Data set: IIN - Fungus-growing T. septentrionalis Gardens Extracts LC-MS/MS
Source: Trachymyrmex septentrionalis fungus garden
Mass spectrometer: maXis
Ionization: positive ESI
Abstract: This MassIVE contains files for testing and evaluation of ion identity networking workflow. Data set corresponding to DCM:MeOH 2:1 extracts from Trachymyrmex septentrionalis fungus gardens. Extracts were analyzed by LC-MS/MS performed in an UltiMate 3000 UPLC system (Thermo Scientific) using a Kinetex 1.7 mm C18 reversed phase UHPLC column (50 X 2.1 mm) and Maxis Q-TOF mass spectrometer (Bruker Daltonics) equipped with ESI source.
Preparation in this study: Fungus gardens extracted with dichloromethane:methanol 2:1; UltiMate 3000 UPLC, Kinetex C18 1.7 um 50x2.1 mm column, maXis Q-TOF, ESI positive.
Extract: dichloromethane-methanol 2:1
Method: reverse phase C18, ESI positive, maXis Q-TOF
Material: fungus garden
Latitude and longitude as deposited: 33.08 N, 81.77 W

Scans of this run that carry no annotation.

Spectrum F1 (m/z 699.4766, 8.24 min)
175.1317:53 183.9287:27 184.0731:458 217.1052:42 389.2497:34 561.4813:35 563.3726:38 621.4105:45 697.3397:34 699.4792:999

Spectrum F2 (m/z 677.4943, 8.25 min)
108.0826:278 117.0897:551 157.1220:269 175.1325:221 233.1678:163 251.2016:174 309.2360:235 674.4579:999 675.4167:164 675.4692:805

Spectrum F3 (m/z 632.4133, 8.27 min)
180.1732:438 248.1284:999 266.1377:861 284.1514:377 293.1691:908 460.2667:434 474.4677:863 477.3099:372 492.4787:480 632.4042:957

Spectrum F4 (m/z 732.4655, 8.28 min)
184.0707:246 260.1669:135 288.1537:86 306.1696:204 307.1765:65 560.3129:73 589.5389:72 672.4344:146 673.4516:203 732.4686:999

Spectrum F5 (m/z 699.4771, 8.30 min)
95.0839:31 175.1316:25 184.0728:332 338.3481:70 360.3233:999 361.3264:289 362.3380:54 505.3326:29 599.4977:35 699.4774:561

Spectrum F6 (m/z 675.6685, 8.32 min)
256.2619:273 257.2627:63 338.3429:999 339.3428:195 340.3595:35

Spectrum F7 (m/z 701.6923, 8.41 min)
184.0729:190 282.2794:26 338.3425:77 339.3468:24 364.3556:999 365.3588:285 366.3609:34

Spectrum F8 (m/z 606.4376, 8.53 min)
217.1194:811 258.1507:674 276.1594:859 277.1608:546 295.2029:999 322.1660:755 336.1821:428 434.2860:505 560.4635:583 606.4357:569

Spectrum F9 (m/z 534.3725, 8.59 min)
191.1416:124 237.1084:118 265.0669:129 294.2406:116 321.1237:434 322.1299:188 363.7830:130 377.1917:999 378.1906:190 433.2618:400

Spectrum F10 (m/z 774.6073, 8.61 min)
184.0737:999 185.0761:126 259.2392:150 276.2671:239 277.2518:120 282.2788:135 283.2829:123 294.2791:195 558.5300:126 576.5341:138

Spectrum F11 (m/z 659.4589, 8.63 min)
193.0924:163 239.1004:174 353.2094:157 418.2871:139 443.3391:211 488.3135:174 547.3400:155 599.4033:143 599.4614:237 659.4681:999

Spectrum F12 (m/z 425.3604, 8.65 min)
149.1079:484 149.1369:582 151.1629:564 165.9589:552 191.1501:999 273.2469:533 297.0485:539 316.0774:668 365.1734:687 423.2707:527

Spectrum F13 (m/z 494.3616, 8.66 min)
195.0869:83 216.1021:172 260.1251:85 370.2279:143 410.2889:86 410.3225:90 424.2939:155 425.2665:93 476.3384:81 494.3603:999

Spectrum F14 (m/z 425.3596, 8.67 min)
145.1003:35 150.0295:43 184.8749:42 191.1359:59 205.0403:35 219.9934:37 230.1725:42 263.1316:35 372.1469:44 425.3606:999

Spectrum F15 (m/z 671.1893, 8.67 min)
175.1124:91 191.1440:136 192.1482:32 314.0703:48 330.1010:106 356.1184:51 504.2057:999 505.2068:248 506.2076:112 507.1883:41

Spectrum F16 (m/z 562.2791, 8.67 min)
119.0837:81 147.0804:90 189.1317:156 233.1457:140 247.2063:999 248.2112:422 251.0482:250 356.1111:148 371.1367:118 395.3019:105

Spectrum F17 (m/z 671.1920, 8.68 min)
175.1136:133 191.1476:113 314.0878:50 330.1038:57 355.0807:53 356.0816:47 360.0340:50 504.2064:999 505.2069:321 506.2133:121

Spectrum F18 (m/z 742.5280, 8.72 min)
121.1011:71 184.0696:298 239.2344:56 247.2391:63 265.2543:165 340.1442:59 599.4987:56 601.5159:999 602.5190:495 603.5278:68

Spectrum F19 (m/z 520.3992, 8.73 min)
149.0870:239 181.1082:117 191.1041:205 209.1135:165 250.1347:999 251.1385:237 278.1312:284 278.1811:120 296.1399:205 408.2601:293

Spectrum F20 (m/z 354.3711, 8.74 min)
102.0767:91 102.0975:73 135.1206:67 199.9547:86 270.2654:109 270.2992:83 271.2761:73 284.2912:999 285.2694:91 285.2966:135

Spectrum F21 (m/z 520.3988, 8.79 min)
149.0891:138 191.1098:183 209.1192:87 232.1322:80 250.1448:999 251.1484:150 278.1267:183 296.1472:225 408.2975:75 520.4041:234

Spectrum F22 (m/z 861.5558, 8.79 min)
163.1143:320 415.0904:305 415.1752:999 415.2339:332 415.2653:336 471.2383:619 471.3142:509 527.2949:672 527.3584:346 528.2816:320

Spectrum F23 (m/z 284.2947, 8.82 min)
114.0910:768 115.9678:615 116.0983:569 128.1088:546 144.0983:607 149.1282:738 157.0684:576 179.9967:999 200.1989:876 214.1269:592

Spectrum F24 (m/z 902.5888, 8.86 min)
188.0913:87 220.0321:73 263.2341:56 304.0816:58 305.9860:75 599.5062:999 600.4266:76 600.5107:440 601.5099:111 818.5378:56

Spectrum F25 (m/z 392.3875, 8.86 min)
100.0526:231 109.0867:280 111.0695:250 114.0943:288 125.1205:269 210.1749:231 212.2151:327 310.3069:235 310.3403:449 392.3831:999

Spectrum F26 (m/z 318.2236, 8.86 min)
136.1479:520 149.0255:999 150.0020:446 150.1189:425 152.0822:452 164.0355:432 171.1134:446 219.1428:358 236.2285:473 248.0707:351

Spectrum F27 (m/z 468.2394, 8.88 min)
147.0795:70 161.1381:40 174.0984:57 189.1244:999 190.1349:121 210.1861:51 356.1114:40 412.1745:416 413.1818:135 414.1783:95

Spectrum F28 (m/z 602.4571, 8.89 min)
133.1067:33 227.0951:37 231.1849:32 259.1167:34 379.2055:37 490.3315:252 491.3533:65 599.4781:60 600.4575:191 602.4604:999

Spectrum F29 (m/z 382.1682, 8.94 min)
95.0826:59 102.0948:57 165.9761:315 166.9859:224 199.9685:999 200.9596:77 201.9662:219 298.2928:73 340.3593:167 341.3779:71

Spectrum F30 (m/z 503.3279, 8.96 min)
166.1227:45 193.1189:40 242.1209:45 251.0134:50 251.0484:999 252.0474:213 265.0407:38 338.1318:44 377.1849:101 378.1871:87

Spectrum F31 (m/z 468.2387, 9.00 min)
95.0834:65 136.0195:63 189.1297:248 191.1384:71 245.1912:354 300.0537:168 356.0713:99 356.1122:999 357.1295:176 413.1862:79

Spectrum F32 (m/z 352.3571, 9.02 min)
161.1414:50 167.9936:73 171.0999:65 198.1845:57 208.1907:74 270.2836:181 271.2821:91 282.1722:31 350.1816:49 352.3572:999

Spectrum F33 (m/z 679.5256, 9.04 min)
184.0734:498 251.1410:287 279.1310:819 297.1440:403 391.2583:999 392.2634:415 409.2652:582 521.3947:541 522.3965:501 679.5301:326

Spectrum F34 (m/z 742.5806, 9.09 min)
149.0450:311 167.0553:286 221.0843:263 259.2420:178 276.2694:999 281.0518:337 286.2745:198 299.0639:453 300.0675:181 359.0305:194

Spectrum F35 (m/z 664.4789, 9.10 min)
278.1461:210 351.2671:203 380.2057:263 440.2259:232 449.2478:157 492.3286:174 552.3512:834 553.3577:233 622.0326:347 664.4710:999

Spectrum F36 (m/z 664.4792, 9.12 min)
257.2277:209 278.1371:323 303.2320:162 334.2158:181 336.2154:193 380.2123:206 440.2371:156 552.3558:649 553.3616:163 664.4753:999

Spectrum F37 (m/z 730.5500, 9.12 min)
96.0891:177 184.0784:249 263.2366:251 294.2744:237 520.5164:193 589.5201:999 590.5270:215 590.5613:204 727.4913:361 728.4932:186

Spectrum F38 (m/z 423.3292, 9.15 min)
167.0624:78 181.0677:191 223.1190:133 237.1330:205 239.1219:93 293.1984:180 311.2071:160 335.2418:101 336.2512:116 423.3295:999

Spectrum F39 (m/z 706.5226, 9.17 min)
184.0731:119 306.1378:142 326.1648:110 370.1476:121 418.2506:109 438.2827:175 482.2815:219 594.3987:629 595.4065:133 706.5182:999

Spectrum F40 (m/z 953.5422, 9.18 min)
149.0613:134 163.1109:140 415.1689:186 563.2281:999 564.2285:173 619.2905:694 620.2933:207 675.3593:709 731.4152:384 732.4209:248

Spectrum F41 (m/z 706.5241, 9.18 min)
184.0679:272 306.1388:201 453.2214:194 464.0440:194 482.2832:212 579.3691:307 594.3937:629 703.5048:234 704.4681:212 706.5192:999

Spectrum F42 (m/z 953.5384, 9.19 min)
163.1132:205 205.1219:205 563.2310:999 564.2321:389 619.2899:739 620.2891:247 675.3577:400 676.3521:273 731.4240:430 732.4042:161

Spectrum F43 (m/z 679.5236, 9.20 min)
163.1142:200 279.1359:588 335.1980:680 391.2599:999 409.2758:281 465.3377:453 483.3449:219 521.4039:292 595.4666:239 679.5173:188

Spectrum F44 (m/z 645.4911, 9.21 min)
177.0880:999 193.1187:332 265.1749:228 286.1396:125 309.2019:310 337.2346:168 378.2282:251 406.2331:64 469.3431:76 470.3519:64

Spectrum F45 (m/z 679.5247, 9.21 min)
307.2048:241 335.1968:999 353.2058:265 354.2105:446 391.2575:574 392.2678:249 409.2129:187 465.3351:641 483.3363:272 521.4013:319

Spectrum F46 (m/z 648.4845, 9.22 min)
177.0875:775 245.1189:377 265.1740:233 286.1429:999 304.1544:402 322.1648:351 378.2261:437 406.2225:424 490.3478:384 648.4861:273

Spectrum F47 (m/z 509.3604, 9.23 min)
168.0013:99 217.0187:98 285.1048:222 325.2126:103 340.0871:135 396.1562:117 397.2326:252 477.3645:101 507.3563:112 509.3607:999

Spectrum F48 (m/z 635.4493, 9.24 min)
391.2960:55 409.1713:57 411.1849:80 521.2975:220 522.3116:191 523.3129:264 524.3214:79 633.2617:55 633.4202:254 635.4417:999

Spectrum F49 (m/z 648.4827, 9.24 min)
190.1221:523 276.1635:252 286.1469:999 304.1574:358 322.1824:257 332.2266:210 360.2181:160 378.2297:857 406.2233:268 648.4879:328

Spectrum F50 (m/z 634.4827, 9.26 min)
208.1528:236 241.1854:188 303.2348:467 312.0613:209 409.1447:222 409.1837:375 521.3090:999 522.3066:451 523.3226:591 578.3716:216

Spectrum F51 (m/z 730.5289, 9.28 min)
165.1306:135 184.0717:197 228.0906:264 237.0851:159 322.2033:148 589.5173:443 590.5436:246 616.3815:197 728.5044:263 730.5186:999

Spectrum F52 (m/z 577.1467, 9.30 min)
187.1145:614 188.1142:116 201.1253:109 243.1751:560 261.1324:171 354.0962:385 410.1603:999 411.1653:503 412.1530:110 577.1423:313

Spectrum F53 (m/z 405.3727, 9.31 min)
139.0710:165 153.0862:246 167.1092:174 181.1243:379 220.1793:135 233.1939:150 237.1786:209 265.2088:163 321.1282:140 405.3721:999

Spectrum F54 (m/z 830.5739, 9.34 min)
236.0314:317 295.1151:82 332.1428:83 334.1664:340 658.4281:100 770.5531:264 771.5538:97 772.5570:76 828.5534:118 830.5781:999

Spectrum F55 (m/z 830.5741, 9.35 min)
236.0280:47 288.1594:69 306.1674:52 316.1523:45 334.1612:135 768.5359:58 770.5477:89 771.5460:124 828.5509:57 830.5716:999

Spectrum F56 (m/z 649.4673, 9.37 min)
167.0759:67 169.0852:57 211.0595:54 213.0767:174 305.1591:52 535.3175:83 537.3407:211 538.3412:84 647.4432:309 649.4666:999

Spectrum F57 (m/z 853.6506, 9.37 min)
217.1799:129 270.1511:208 283.0154:174 288.1619:158 306.1718:260 332.1454:121 334.1641:999 352.1737:465 464.3069:192 853.6508:599

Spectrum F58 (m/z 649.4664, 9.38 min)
213.0758:453 286.1461:113 294.1316:95 424.2390:112 535.3328:83 536.3378:102 537.3446:283 538.3449:97 647.4466:319 649.4664:999

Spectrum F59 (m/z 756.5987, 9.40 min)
184.0669:218 184.0874:252 276.2646:915 276.2758:999 277.2848:256 295.2723:205 300.3080:212 396.3545:248 558.5084:333 576.5100:202

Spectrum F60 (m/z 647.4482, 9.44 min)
193.0471:136 211.0630:110 213.0775:126 474.2965:130 475.3004:278 476.3057:112 535.3242:264 536.3309:125 587.4286:313 647.4486:999

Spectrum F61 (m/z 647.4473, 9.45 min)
207.1339:98 211.0617:261 213.0746:148 363.1756:177 423.1979:105 475.3068:221 535.3296:237 536.3329:102 587.4390:185 647.4476:999

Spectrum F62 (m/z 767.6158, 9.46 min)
184.0717:228 244.1347:176 262.1528:218 290.1416:239 306.1486:192 308.1514:999 706.6376:198 763.4537:189 763.5572:236 767.6107:288

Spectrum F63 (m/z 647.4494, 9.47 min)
175.0356:88 211.0596:260 213.0809:127 311.0793:74 363.1783:112 475.3062:167 535.3256:172 536.3287:131 587.4329:203 647.4509:999

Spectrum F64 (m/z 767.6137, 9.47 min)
184.0747:224 185.0748:104 218.1570:145 244.1352:293 251.0923:164 262.1430:173 280.1510:115 308.1503:999 309.1583:203 719.5128:121

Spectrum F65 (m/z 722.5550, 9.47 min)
216.1421:144 218.1550:119 244.1317:167 251.0905:375 262.1436:335 290.1379:261 308.1500:999 309.1534:295 327.0773:140 720.5313:111

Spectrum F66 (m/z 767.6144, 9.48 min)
105.1251:217 184.0759:477 251.0846:293 262.1404:251 288.1186:360 308.1502:999 452.3331:234 512.3459:225 602.5302:323 719.5127:273

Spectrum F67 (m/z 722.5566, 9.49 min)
244.1331:151 248.1261:98 251.0916:381 262.1436:302 272.1240:132 280.1542:122 290.1418:149 308.1481:999 309.1586:173 579.3561:104

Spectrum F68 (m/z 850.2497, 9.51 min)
217.1130:364 223.0664:346 285.0164:436 299.0642:367 355.0724:999 356.0818:386 357.0718:316 359.0240:281 371.1075:273 429.0802:358

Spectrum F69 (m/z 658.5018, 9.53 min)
388.2412:34 432.2342:66 433.2308:36 434.2491:64 544.3630:172 545.3588:54 546.3731:197 547.3781:48 656.4824:463 658.4972:999

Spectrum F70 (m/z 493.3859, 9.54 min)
172.8727:29 201.8725:33 223.1278:57 239.9805:28 269.1363:196 318.9023:34 363.7892:43 381.2589:739 382.2629:168 493.3860:999

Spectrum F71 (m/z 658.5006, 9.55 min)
432.2318:33 434.2493:82 435.2468:25 544.3590:35 545.3607:38 546.3746:229 547.3775:104 548.3759:27 656.4793:134 658.5012:999

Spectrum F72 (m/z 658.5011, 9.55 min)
370.2324:13 416.2504:22 434.2485:84 435.2560:18 544.3585:42 546.3244:17 546.3761:241 547.3820:69 656.4769:32 658.4998:999

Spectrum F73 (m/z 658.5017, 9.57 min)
322.1298:25 354.1897:13 416.2419:19 434.2487:72 435.2548:17 546.3766:351 547.3802:115 548.3806:24 656.4883:35 658.5004:999

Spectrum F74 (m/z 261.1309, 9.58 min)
120.0919:513 188.1197:192 230.8520:383 230.8773:999

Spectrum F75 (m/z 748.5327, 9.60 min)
184.0745:149 211.0592:183 577.3831:161 605.5510:205 666.5274:240 688.5009:574 689.5128:353 745.5194:380 745.5651:250 748.5352:999

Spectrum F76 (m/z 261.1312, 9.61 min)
160.1160:64 166.0661:59 178.1188:58 186.0804:65 187.0780:89 190.8784:67 202.0634:54 259.1118:67 261.1306:999

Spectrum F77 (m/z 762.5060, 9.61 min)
120.9668:376 164.0084:999 184.0750:369 439.2116:240 575.5004:176 599.5030:605 621.4799:706 622.4836:324 719.4552:341 762.5117:534

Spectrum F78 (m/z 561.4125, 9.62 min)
147.1170:157 185.1301:146 240.1605:165 251.0454:149 262.2522:249 337.1613:247 449.2895:534 450.2791:192 451.2957:233 561.4136:999

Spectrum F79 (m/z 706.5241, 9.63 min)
157.1000:288 177.0874:196 280.1515:138 336.2177:243 344.1858:146 436.2684:224 448.3405:253 550.4114:335 594.4008:364 706.5205:999

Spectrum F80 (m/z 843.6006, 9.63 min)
167.9795:97 237.1133:121 265.2443:95 599.5043:142 697.4618:106 731.4880:123 761.5928:142 783.5701:161 784.5920:159 843.6106:999

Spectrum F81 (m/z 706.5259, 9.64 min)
177.0873:999 193.1192:334 265.1760:152 337.2333:469 482.2782:147 548.3946:156 550.4111:344 551.4108:155 594.3959:180 706.5252:887

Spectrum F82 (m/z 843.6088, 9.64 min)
144.0651:102 397.2098:82 599.5021:142 731.4785:135 761.5945:147 783.5784:107 784.5973:89 785.6269:107 841.6603:102 843.6017:999

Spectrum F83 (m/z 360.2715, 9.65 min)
149.0285:26 150.0370:21 151.1104:36 162.0350:28 163.0401:32 178.0595:32 185.1137:27 238.1645:31 309.1275:27 360.2700:999

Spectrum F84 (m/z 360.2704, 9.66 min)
150.0383:52 150.0820:42 162.0347:64 181.1607:36 219.1028:33 224.1122:32 255.1620:39 301.2337:43 313.2066:41 360.2720:999

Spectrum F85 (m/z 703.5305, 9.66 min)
177.0892:999 193.1203:220 209.1514:50 265.1746:531 337.2350:538 338.2377:146 353.2654:110 497.3891:60 498.3917:54 594.3977:55

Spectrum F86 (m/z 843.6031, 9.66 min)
107.0791:136 263.2372:152 311.1072:155 347.1616:136 403.2092:128 479.2197:127 599.4966:209 678.5072:143 784.4908:210 843.6005:999

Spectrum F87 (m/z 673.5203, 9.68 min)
177.0865:999 178.0853:104 193.1148:227 265.1815:231 337.2348:450 338.2347:70 353.2922:54 425.3452:47 497.3742:116 497.4099:81

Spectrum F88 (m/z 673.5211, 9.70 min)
177.0881:999 178.0879:75 193.1210:422 265.1764:233 266.1776:87 337.2350:398 338.2349:124 425.3218:62 497.3874:153 670.5054:107

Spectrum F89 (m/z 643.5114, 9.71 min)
177.0892:999 178.0924:70 193.1207:518 194.1230:93 265.1762:48 337.2362:529 338.2378:69 353.2717:44 497.3832:158 498.3869:39

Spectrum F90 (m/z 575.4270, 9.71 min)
173.1659:436 231.1411:424 244.0356:363 293.1686:387 318.1624:432 333.1718:522 351.1727:591 444.2393:416 463.3011:999 464.2986:489

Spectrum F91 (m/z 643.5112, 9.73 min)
177.0887:999 178.0918:85 179.1046:79 193.1190:576 209.1503:59 265.1751:64 337.2349:490 338.2354:65 353.2673:60 497.3793:190

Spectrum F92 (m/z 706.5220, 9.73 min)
128.0329:182 184.0885:167 260.1772:118 482.2666:146 550.4113:136 594.4066:288 601.5908:121 703.4402:118 704.5571:161 706.5238:999

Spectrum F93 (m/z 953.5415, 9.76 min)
163.1123:123 415.1712:140 563.2281:999 564.2338:339 619.2892:448 620.2829:215 675.3544:507 676.3563:234 731.4189:418 732.4183:188

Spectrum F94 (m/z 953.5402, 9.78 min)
107.0489:192 163.1133:181 563.2300:999 564.2156:174 564.2492:215 619.2964:316 620.2921:246 675.3406:402 731.3893:203 732.4161:204

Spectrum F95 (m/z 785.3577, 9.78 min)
107.0501:999 108.0564:157 184.0892:156 219.2791:194 249.1113:154 457.2015:199 523.3721:156 563.2165:655 564.2427:174 619.2986:151

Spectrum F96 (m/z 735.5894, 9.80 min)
163.1121:133 251.1449:108 279.1375:229 391.2615:999 392.2670:159 409.2724:312 410.2809:118 521.4020:141 623.4558:108 651.5551:151

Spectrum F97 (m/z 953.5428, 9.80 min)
163.1181:336 415.1825:235 563.2326:999 564.2226:353 619.2938:508 620.3076:270 675.3626:575 676.3507:315 731.4206:381 732.4549:258

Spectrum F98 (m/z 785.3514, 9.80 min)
107.0494:620 163.1128:241 184.0756:999 185.0748:240 219.1705:666 457.1859:234 563.2320:915 564.2253:196 619.2888:460 620.2836:337

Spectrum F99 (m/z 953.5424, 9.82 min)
563.2264:999 564.2344:374 619.2847:470 620.2988:200 675.3058:177 675.3543:426 676.3491:362 731.3866:152 731.4303:287 732.4444:233

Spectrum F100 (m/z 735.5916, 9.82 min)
163.1147:397 205.1229:347 251.1405:295 279.1328:250 280.1473:271 391.2631:999 392.2715:288 409.2804:497 410.2683:250 732.4016:292

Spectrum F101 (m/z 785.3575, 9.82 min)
107.0500:774 107.0893:244 184.0769:999 219.1853:216 415.1753:394 563.2360:947 564.2318:535 599.5020:263 619.3005:269 783.5961:221

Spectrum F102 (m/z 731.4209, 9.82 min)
107.0513:175 163.1107:999 164.0891:116 289.1828:119 325.1699:157 409.2741:130 561.3054:167 563.2017:194 623.4561:138 646.8837:168

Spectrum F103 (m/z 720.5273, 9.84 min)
280.1554:173 327.0894:195 392.2871:208 452.2931:290 453.3181:241 564.4332:190 564.4698:185 608.3955:273 609.4217:179 720.5314:999

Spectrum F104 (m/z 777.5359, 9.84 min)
184.0739:357 267.0860:282 268.0861:216 285.1000:545 285.1411:190 391.3022:186 578.7036:204 720.5341:253 775.5493:313 777.5465:999

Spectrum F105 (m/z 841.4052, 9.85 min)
416.2119:236 563.2349:999 564.2457:431 619.2913:739 619.3286:476 620.2637:317 620.2955:252 621.3093:185 712.2864:197 838.6190:190

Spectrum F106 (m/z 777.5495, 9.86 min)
175.0748:155 184.0773:430 265.0636:130 267.0855:178 268.0896:226 285.0866:123 716.5457:136 719.5220:192 775.5316:718 777.5507:999

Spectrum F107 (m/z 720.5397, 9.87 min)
278.1417:152 280.1606:99 324.1403:282 390.2616:79 436.2661:85 452.2952:109 496.2852:283 608.4117:412 609.4133:105 720.5423:999

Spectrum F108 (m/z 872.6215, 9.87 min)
362.1525:142 378.1638:60 381.1706:84 701.4818:78 760.5022:118 761.5124:63 812.5984:151 870.5843:165 870.6093:181 872.6176:999

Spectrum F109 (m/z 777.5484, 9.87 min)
123.1319:216 184.0732:746 265.0645:437 267.0802:861 285.1017:225 593.3765:266 663.3768:296 666.4410:201 719.5076:266 775.5336:999

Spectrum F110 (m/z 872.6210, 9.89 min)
163.0232:48 266.1133:39 288.1463:44 326.1404:40 327.1682:41 700.4722:71 812.6017:124 813.6157:42 870.6016:91 872.6229:999

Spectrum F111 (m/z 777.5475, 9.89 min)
184.0717:437 249.0788:141 263.2617:91 267.0823:164 304.1385:100 593.3802:93 606.3872:102 719.5223:182 775.5264:381 777.5567:999

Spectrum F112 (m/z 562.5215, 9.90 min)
189.1625:88 199.0232:88 206.1870:999 207.1921:250 234.2198:454 235.2259:225 293.1407:85 544.4808:117 544.5223:91 560.3910:136

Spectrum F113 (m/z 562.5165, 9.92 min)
96.0937:170 115.9716:170 124.0220:148 189.1843:183 206.1909:999 207.1966:287 209.1160:182 234.2246:220 310.3138:299 544.4917:189

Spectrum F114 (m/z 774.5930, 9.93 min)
219.1736:307 349.2453:210 511.3562:863 512.3694:395 513.3538:184 553.4111:170 555.4305:190 771.5421:146 771.6246:141 774.5927:999

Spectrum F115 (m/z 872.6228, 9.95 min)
244.1761:386 287.1930:386 298.1480:475 349.1774:466 362.1635:768 524.3028:403 804.5345:420 812.5987:726 846.2327:386 870.5839:999

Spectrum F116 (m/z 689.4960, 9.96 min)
197.0973:61 465.2381:125 577.3307:196 577.3866:206 577.5035:67 578.3359:164 578.3799:98 578.4586:64 579.3265:72 689.4875:999

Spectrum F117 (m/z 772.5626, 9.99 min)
124.0938:87 166.0953:116 207.1318:70 335.2240:272 336.1837:82 336.2237:82 391.2862:413 519.3713:156 704.3411:68 772.5734:999

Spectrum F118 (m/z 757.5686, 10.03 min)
431.2070:922 431.2459:761 432.1954:550 432.2665:816 515.3962:917 515.4666:550 516.3311:541 645.4554:972 645.5020:999 646.3978:931
